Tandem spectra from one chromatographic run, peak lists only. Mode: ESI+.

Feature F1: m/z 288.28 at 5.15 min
peak_mz,rel_int
120.81,0.14
165.98,0.05
193.20,0.09
197.26,0.14
198.77,0.09
201.46,0.16
228.78,0.22
231.10,0.11
240.50,0.10
260.35,0.11
264.47,0.22
271.93,0.11
288.29,1.00
288.36,0.05
288.43,0.08

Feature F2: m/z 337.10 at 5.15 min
peak_mz,rel_int
106.31,0.06
179.38,0.03
180.60,0.08
186.91,0.06
190.06,0.07
192.27,0.12
218.54,0.12
235.67,0.02
251.61,0.10
275.25,0.07
285.92,0.08
289.24,0.03
294.97,0.07
318.09,0.03
334.91,0.10
336.98,0.05
337.04,0.10
337.10,1.00
337.23,0.09
337.34,0.02
337.49,0.07

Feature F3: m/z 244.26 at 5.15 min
peak_mz,rel_int
75.22,0.56
107.97,0.61
135.05,0.65
144.98,0.40
187.08,0.11
191.64,0.62
221.01,0.70
226.17,0.36
232.37,0.54
243.94,0.36
244.26,1.00
244.40,0.36
244.51,0.31

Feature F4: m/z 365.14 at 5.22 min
peak_mz,rel_int
87.88,0.07
146.63,0.11
155.47,0.08
192.09,0.10
203.26,0.11
235.13,0.12
283.80,0.09
295.09,0.09
307.20,0.08
309.00,0.03
317.33,0.10
318.51,0.05
319.96,0.11
333.55,0.07
341.24,0.06
342.60,0.13
363.24,0.04
365.09,0.07
365.13,1.00
365.20,0.08

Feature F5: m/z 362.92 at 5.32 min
peak_mz,rel_int
128.88,0.36
139.00,0.85
175.09,0.57
216.95,0.77
226.96,0.59
249.60,0.67
273.79,0.41
279.93,0.90
281.00,1.00
295.15,0.74
305.09,0.71
314.99,0.69
319.12,0.82
325.13,0.43
347.99,0.62
361.25,0.75
361.29,0.48
363.13,0.66
363.28,0.57

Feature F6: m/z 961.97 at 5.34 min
peak_mz,rel_int
75.26,0.24
99.50,0.29
163.99,0.24
226.96,0.31
299.02,0.28
358.84,0.28
376.90,0.19
406.18,0.19
446.36,0.29
460.87,0.09
474.77,0.15
490.82,0.17
539.18,0.18
550.04,0.20
559.92,0.19
666.53,0.09
670.62,0.23
692.09,0.20
738.84,0.17
746.31,0.25
781.92,0.22
791.10,0.24
852.02,0.22
852.28,0.26
859.00,0.21
859.71,0.21
867.03,0.07
885.73,0.26
912.82,0.24
914.02,0.19
914.93,0.13
958.99,0.17
959.96,1.00
961.95,0.37
961.96,0.23
962.02,0.26

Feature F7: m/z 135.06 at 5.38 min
peak_mz,rel_int
135.02,0.32
135.05,1.00

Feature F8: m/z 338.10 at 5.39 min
peak_mz,rel_int
77.38,0.34
105.93,0.23
142.12,0.25
150.91,0.13
167.02,0.33
180.92,0.31
194.20,0.08
195.04,0.27
216.49,0.17
223.75,0.27
226.96,0.15
268.87,0.25
280.99,0.43
283.03,0.16
283.43,0.33
284.09,0.29
286.28,0.18
291.96,0.37
295.09,0.26
297.17,0.28
316.02,0.23
336.21,0.26
336.32,0.18
338.00,0.06
338.10,1.00
338.23,0.41

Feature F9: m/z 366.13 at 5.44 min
peak_mz,rel_int
102.77,0.14
133.11,0.39
153.76,0.42
173.04,0.32
178.17,0.44
214.10,0.35
226.76,0.39
251.96,0.24
267.19,0.35
299.18,0.54
340.22,0.28
360.89,0.26
361.21,0.11
362.08,0.20
362.17,0.11
366.14,1.00
366.18,0.05

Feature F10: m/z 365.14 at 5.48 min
peak_mz,rel_int
93.98,0.04
122.51,0.05
240.89,0.05
244.85,0.05
248.74,0.03
272.67,0.01
296.85,0.07
312.74,0.02
323.22,0.06
331.05,0.03
332.19,0.04
345.20,0.05
346.61,0.04
349.57,0.05
359.17,0.07
359.25,0.05
363.21,0.06
363.30,0.06
365.04,0.04
365.13,1.00
365.24,0.02
365.28,0.04

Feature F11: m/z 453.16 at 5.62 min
peak_mz,rel_int
123.65,0.06
125.50,0.04
190.50,0.03
246.93,0.06
253.97,0.07
301.00,0.04
301.99,0.07
352.14,0.11
354.03,0.07
359.52,0.05
360.26,0.05
360.90,0.06
390.10,0.02
392.04,0.05
395.35,0.04
413.26,0.06
422.20,0.09
433.30,0.07
436.27,0.05
437.82,0.05
446.51,0.07
448.87,0.05
450.12,0.04
451.19,0.05
453.17,1.00
453.23,0.02
453.35,0.03
453.50,0.02

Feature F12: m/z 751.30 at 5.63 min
peak_mz,rel_int
150.95,0.10
199.64,0.03
243.94,0.08
259.01,0.09
274.91,0.09
324.90,0.08
337.10,0.10
340.76,0.10
343.60,0.09
378.47,0.06
382.85,0.12
437.19,1.00
438.20,0.41
438.25,0.15
439.18,0.12
439.32,0.15
439.74,0.03
441.32,0.03
468.05,0.08
499.15,0.11
503.84,0.06
581.63,0.03
622.40,0.10
645.03,0.09
685.09,0.11
703.75,0.09
706.01,0.09
749.25,0.05

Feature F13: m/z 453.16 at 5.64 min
peak_mz,rel_int
112.98,0.06
116.28,0.05
173.44,0.06
193.64,0.03
211.63,0.05
219.91,0.02
233.07,0.06
235.90,0.06
244.40,0.04
256.98,0.06
265.81,0.03
295.19,0.04
310.35,0.06
350.89,0.05
354.58,0.05
360.25,0.06
379.58,0.07
393.28,0.07
413.26,0.05
433.60,0.04
449.66,0.04
449.71,0.04
451.03,0.06
451.19,0.04
453.05,0.07
453.17,1.00

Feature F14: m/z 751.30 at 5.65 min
peak_mz,rel_int
86.21,0.09
93.57,0.10
128.88,0.07
146.98,0.07
154.99,0.09
216.48,0.07
239.05,0.05
246.97,0.07
265.49,0.10
271.07,0.06
287.10,0.10
288.60,0.05
333.20,0.06
337.11,0.12
338.29,0.07
350.84,0.07
371.14,0.06
376.93,0.04
395.72,0.04
395.88,0.09
432.48,0.04
433.65,0.07
437.19,1.00
437.31,0.04
438.20,0.36
476.88,0.06
495.26,0.08
497.15,0.07
508.86,0.10
510.52,0.06
511.50,0.04
624.75,0.05
658.20,0.05
685.87,0.06
715.80,0.07
749.37,0.04

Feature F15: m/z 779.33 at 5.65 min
peak_mz,rel_int
107.97,0.10
144.93,0.11
154.24,0.08
163.00,0.10
194.61,0.14
200.15,0.09
227.63,0.09
238.74,0.18
262.96,0.11
264.86,0.16
284.35,0.10
304.12,0.11
305.95,0.10
317.93,0.07
363.18,0.08
365.14,0.12
365.14,0.12
366.13,0.08
368.98,0.08
416.11,0.11
437.19,1.00
438.20,0.41
439.19,0.10
459.19,0.09
469.99,0.11
501.11,0.09
543.97,0.11
593.14,0.07
651.92,0.08
687.08,0.09
689.75,0.08
695.18,0.10
716.81,0.08
723.92,0.07
726.94,0.08
732.75,0.08

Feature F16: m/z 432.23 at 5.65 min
peak_mz,rel_int
103.99,0.60
107.09,0.38
110.00,0.34
119.08,0.78
158.96,0.31
191.82,0.09
226.95,0.28
258.98,0.38
277.62,0.29
281.15,0.34
285.92,0.30
300.62,0.45
318.01,0.43
340.77,0.36
352.93,0.30
353.00,0.23
413.43,0.11
415.04,0.22
415.21,1.00
416.44,0.11
417.24,0.35
418.66,0.13
421.37,0.20
425.17,0.41
432.25,0.37

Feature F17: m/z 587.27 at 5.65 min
peak_mz,rel_int
107.16,0.22
173.08,0.26
242.94,0.46
287.09,0.21
304.08,0.23
417.10,0.18
437.20,1.00
438.19,0.27
439.19,0.21
442.13,0.10
493.14,0.25
511.15,0.24
526.87,0.21
547.51,0.32
568.99,0.20
585.10,0.19

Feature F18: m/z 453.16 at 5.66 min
peak_mz,rel_int
105.89,0.04
108.15,0.06
139.30,0.05
164.07,0.06
181.23,0.04
214.88,0.09
218.95,0.08
264.39,0.03
323.23,0.03
339.24,0.07
340.03,0.04
354.06,0.09
359.25,0.06
373.88,0.07
397.02,0.04
399.19,0.07
408.62,0.01
414.99,0.07
418.14,0.06
442.89,0.05
445.19,0.03
449.78,0.06
453.17,1.00
453.29,0.07

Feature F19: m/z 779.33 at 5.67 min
peak_mz,rel_int
159.42,0.16
212.00,0.14
282.91,0.16
303.12,0.12
362.93,0.15
366.14,0.17
391.27,0.14
432.95,0.24
437.20,1.00
438.19,0.35
439.22,0.18
449.02,0.07
449.97,0.17
495.12,0.13
496.00,0.14
523.85,0.17
551.51,0.20
572.87,0.17
577.73,0.12
578.18,0.10
581.08,0.13
621.17,0.10
621.38,0.07
622.68,0.09
624.18,0.05
637.76,0.15
663.13,0.04
693.98,0.13
734.19,0.06
735.14,0.11

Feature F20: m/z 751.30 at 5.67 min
peak_mz,rel_int
94.98,0.12
96.56,0.06
220.28,0.13
228.61,0.13
268.97,0.22
321.16,0.15
345.63,0.14
408.19,0.12
410.99,0.09
428.66,0.06
433.03,0.09
437.20,1.00
437.41,0.05
437.47,0.07
437.99,0.18
438.14,0.11
438.19,0.18
438.83,0.08
439.67,0.07
441.90,0.06
442.06,0.06
526.87,0.09
568.73,0.15
572.71,0.06
593.08,0.12
638.72,0.07
665.10,0.10
678.80,0.09
689.37,0.11
705.14,0.11
708.01,0.10

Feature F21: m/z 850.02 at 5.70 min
peak_mz,rel_int
107.97,0.41
134.10,0.34
165.94,0.24
173.01,0.40
185.95,0.24
190.92,0.25
238.95,0.26
267.16,0.22
271.93,0.22
298.53,0.20
322.93,0.26
329.98,0.22
338.12,0.22
409.82,0.35
411.93,0.33
437.20,0.36
437.25,0.22
440.00,0.25
451.96,0.22
455.15,0.27
471.96,0.22
485.78,0.20
501.94,0.28
542.98,0.30
547.78,0.27
563.96,0.21
568.98,0.26
575.77,0.25
718.80,0.28
768.83,0.27
802.90,0.28
807.78,0.30
808.02,1.00
809.01,0.21
850.03,0.27
850.08,0.23

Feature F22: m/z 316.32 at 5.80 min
peak_mz,rel_int
99.92,0.05
105.03,0.14
106.09,0.10
120.99,0.06
127.64,0.11
149.06,0.06
154.57,0.07
176.05,0.10
203.00,0.07
205.93,0.08
206.04,0.06
211.76,0.06
220.94,0.09
231.80,0.03
232.08,0.10
232.46,0.08
245.96,0.09
260.87,0.03
272.90,0.03
276.89,0.09
284.43,0.06
291.90,0.04
294.06,0.11
299.31,0.06
309.15,0.04
314.46,0.10
316.20,0.08
316.26,0.09
316.32,1.00

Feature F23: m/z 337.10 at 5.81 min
peak_mz,rel_int
135.05,0.17
156.95,0.10
158.68,0.09
167.00,0.14
179.79,0.11
212.87,0.17
244.43,0.11
272.73,0.08
277.47,0.06
303.62,0.10
336.70,0.08
337.11,1.00
337.17,0.19
337.23,0.04
337.41,0.03
337.47,0.03

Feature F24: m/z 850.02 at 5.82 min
peak_mz,rel_int
276.24,0.10
377.19,0.23
439.19,0.45
486.86,0.22
489.09,0.33
523.39,0.35
538.97,0.17
552.83,0.26
561.14,0.28
649.86,0.25
670.47,0.17
673.47,0.04
677.01,0.26
713.77,0.23
739.04,0.40
741.84,0.26
753.70,0.17
772.30,0.40
772.83,0.24
808.00,1.00
808.99,0.63
809.07,0.33
814.01,0.24
818.70,0.13
825.88,0.33
826.11,0.39
841.07,0.43
846.51,0.36
850.03,0.45

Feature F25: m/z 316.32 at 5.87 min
peak_mz,rel_int
92.86,0.15
105.03,0.11
106.04,0.10
109.10,0.10
115.62,0.04
128.99,0.11
134.79,0.09
135.06,0.09
135.12,0.10
149.06,0.38
149.53,0.01
149.73,0.07
150.07,0.19
154.10,0.09
165.48,0.07
196.24,0.07
203.06,0.03
205.72,0.06
207.20,0.09
215.27,0.06
231.21,0.06
236.91,0.09
246.06,0.10
258.95,0.09
261.69,0.08
263.23,0.04
288.88,0.07
295.13,0.11
298.30,0.08
303.22,0.03
314.31,0.10
316.04,0.10
316.16,0.08
316.20,0.06
316.28,0.04
316.32,1.00

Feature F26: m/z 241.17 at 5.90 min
peak_mz,rel_int
87.31,0.25
106.04,0.21
127.98,0.21
136.91,0.22
140.62,0.04
143.06,0.19
149.02,0.19
153.16,0.20
158.96,0.17
166.10,0.29
169.03,0.19
198.98,0.25
201.00,0.16
207.63,0.21
207.98,0.12
217.04,0.11
221.22,0.18
221.24,0.10
223.16,0.15
228.20,0.23
241.18,1.00

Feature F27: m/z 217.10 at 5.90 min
peak_mz,rel_int
148.97,0.26
176.45,0.33
212.96,0.38
215.09,0.34
217.11,1.00

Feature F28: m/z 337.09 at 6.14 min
peak_mz,rel_int
131.65,0.15
132.48,0.14
135.01,0.20
147.30,0.19
182.70,0.07
191.13,0.16
210.11,0.14
224.91,0.06
253.27,0.14
267.77,0.18
293.93,0.16
295.10,0.19
304.30,0.13
305.27,0.11
321.31,0.18
335.16,0.12
336.87,0.10
337.11,1.00

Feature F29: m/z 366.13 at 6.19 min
peak_mz,rel_int
117.90,0.12
131.01,0.18
139.71,0.29
152.52,0.20
184.70,0.28
190.07,0.15
196.18,0.28
233.08,0.32
239.46,0.34
256.91,0.23
262.17,0.04
299.17,0.21
331.94,0.22
349.17,0.14
363.26,0.20
366.14,1.00
366.21,0.19

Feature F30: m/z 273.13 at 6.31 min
peak_mz,rel_int
128.88,0.31
135.01,0.29
135.06,1.00
158.96,0.42
179.06,0.36
188.08,0.39
212.74,0.43
229.12,0.20
230.01,0.24
237.45,0.44
247.17,0.45
255.95,0.30
271.23,0.34
273.17,0.32

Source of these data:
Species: Homo sapiens
Instrument: maXis
Material: skin swab
Title: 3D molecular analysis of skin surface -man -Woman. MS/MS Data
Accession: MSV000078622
